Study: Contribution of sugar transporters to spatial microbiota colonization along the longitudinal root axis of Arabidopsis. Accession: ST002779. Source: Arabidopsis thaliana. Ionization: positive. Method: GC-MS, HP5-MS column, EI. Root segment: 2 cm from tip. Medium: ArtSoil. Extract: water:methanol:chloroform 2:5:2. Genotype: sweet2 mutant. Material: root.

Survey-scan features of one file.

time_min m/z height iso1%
21.95 324.1 3.0e4 34
21.95 361.2 2.8e4 33
21.99 204.1 1.6e5 20
21.99 191.0 3.4e4 18
21.99 217.1 3.0e4 -
22.15 354.2 1.6e4 -
22.15 73.1 1.2e5 10
22.15 355.1 2.0e5 37
22.15 221.1 2.0e5 24
22.15 281.0 1.5e5 32
22.15 295.1 7.3e4 28
22.15 503.2 4.9e4 49
22.15 341.0 4.7e4 34
22.15 267.0 2.6e4 27
22.15 415.1 2.0e4 40
22.15 327.0 1.8e4 31
22.16 429.1 1.4e5 44
22.16 369.1 3.4e4 35
22.16 401.0 2.0e4 38
22.16 505.1 1.8e4 36
22.88 221.1 1.3e5 23
22.88 281.0 1.0e5 28
22.88 73.1 7.9e4 11
22.88 341.0 3.5e4 30
22.88 267.0 1.7e4 31
22.88 355.1 1.3e5 36
22.88 429.1 9.5e4 42
22.88 295.1 4.7e4 29
22.88 369.1 2.4e4 41
22.88 503.2 3.5e4 50
23.32 129.0 1.7e4 -
23.33 343.3 1.5e4 31
23.70 221.1 9.1e4 25
23.70 281.0 7.5e4 31
23.70 73.1 5.7e4 -
23.70 295.1 3.1e4 32
23.70 369.1 1.6e4 -
23.71 355.1 8.3e4 36
23.71 429.1 5.9e4 43
23.71 341.0 2.4e4 35
23.71 503.2 2.1e4 51
23.71 503.1 2.2e4 51
23.92 145.1 2.9e4 -
23.92 121.1 2.9e4 -
23.92 95.1 2.9e4 -
23.92 119.1 2.6e4 -
23.92 107.1 2.5e4 -
23.92 81.1 2.3e4 13
23.92 135.1 2.1e4 -
23.92 109.1 2.0e4 -
23.92 105.1 1.9e4 -
23.92 163.1 1.8e4 18
23.92 69.1 1.8e4 -
23.92 160.1 1.7e4 -
23.92 217.1 1.6e4 25
23.92 143.1 1.6e4 -
23.92 85.1 1.6e4 12
23.92 396.4 9.1e4 33
23.92 357.4 8.7e4 29
23.92 129.1 8.6e4 18
23.92 381.4 3.9e4 30
23.92 486.5 3.7e4 42
23.92 133.1 2.7e4 -
23.92 255.2 2.7e4 21
23.92 356.3 2.5e4 -
23.92 159.1 2.2e4 -
23.92 161.1 2.1e4 -
23.92 275.3 1.9e4 24
23.92 213.1 1.5e4 -
24.67 281.0 5.6e4 28
24.67 355.1 5.5e4 35
24.67 429.1 3.8e4 44
24.67 341.0 1.7e4 34
24.68 221.1 6.4e4 23
24.68 295.1 2.1e4 34
25.84 221.1 4.5e4 24
25.84 355.1 3.6e4 36
25.84 281.0 4.1e4 32
25.84 295.1 1.5e4 33
25.85 429.1 2.5e4 -
